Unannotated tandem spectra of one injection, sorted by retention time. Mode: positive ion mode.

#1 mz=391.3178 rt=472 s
{"mz_values": [107.0911,109.0702,121.1035,123.0478,124.0522,126.0210,137.0633,149.0617,163.0792,192.0891],
 "intensity_values": [14,6,8,100,6,9,11,17,28,6]}

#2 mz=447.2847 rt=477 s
{"mz_values": [95.0894,113.0013,119.0536,136.0787,137.0806,155.0133,165.0568,177.0553,182.0810,183.0418],
 "intensity_values": [11,11,13,100,10,14,49,17,32,12]}

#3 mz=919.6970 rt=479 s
{"mz_values": [470.3336,471.3419,472.3465,473.3419],
 "intensity_values": [19,100,33,6]}

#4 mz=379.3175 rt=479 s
{"mz_values": [107.0915,113.0046,123.0469,124.0517,128.0605,135.0900,162.9652,163.1089,251.0476,315.1830],
 "intensity_values": [13,7,100,13,7,7,7,7,18,7]}

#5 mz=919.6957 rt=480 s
{"mz_values": [470.3326,471.3405,472.3459,473.3491],
 "intensity_values": [12,100,29,5]}

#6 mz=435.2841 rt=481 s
{"mz_values": [107.0910,113.0046,119.0908,135.1186,149.1340,151.0781,152.0802,169.0283,185.1346,433.3249],
 "intensity_values": [9,100,7,6,6,12,6,54,5,5]}

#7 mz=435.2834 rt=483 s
{"mz_values": [81.0762,95.0918,107.0905,109.1045,113.0034,122.0298,135.1230,151.0773,152.0803,169.0291],
 "intensity_values": [16,10,6,9,100,7,7,13,8,44]}

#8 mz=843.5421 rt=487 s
{"mz_values": [109.1058,169.0268,184.0733,187.0356,409.2725,410.2592,411.2820,431.2568,436.2943,453.2385],
 "intensity_values": [7,100,12,14,13,8,10,9,9,8]}

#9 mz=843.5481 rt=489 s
{"mz_values": [111.1201,113.0028,169.0271,170.0297,184.0721,187.0372,409.2710,411.2855,431.2510,664.5011],
 "intensity_values": [7,15,100,12,11,12,13,5,9,4]}

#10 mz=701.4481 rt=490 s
{"mz_values": [184.0737,373.2087,374.2115],
 "intensity_values": [17,100,21]}

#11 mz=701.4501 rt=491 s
{"mz_values": [184.0736,373.2090,374.2130,375.2166],
 "intensity_values": [19,100,24,3]}

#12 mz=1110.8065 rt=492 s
{"mz_values": [723.4898,724.4988,780.5496,782.5639,783.5677,784.5786],
 "intensity_values": [6,4,4,100,45,20]}

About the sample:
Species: Mus musculus
Acquired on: maXis 4G
Sample: material: caecum; treatment: taurocholic acid gavage; extract: methanol-water (7:3)
Project: Bile acids gavage experiment
Keywords: bile acids, mice
Accession: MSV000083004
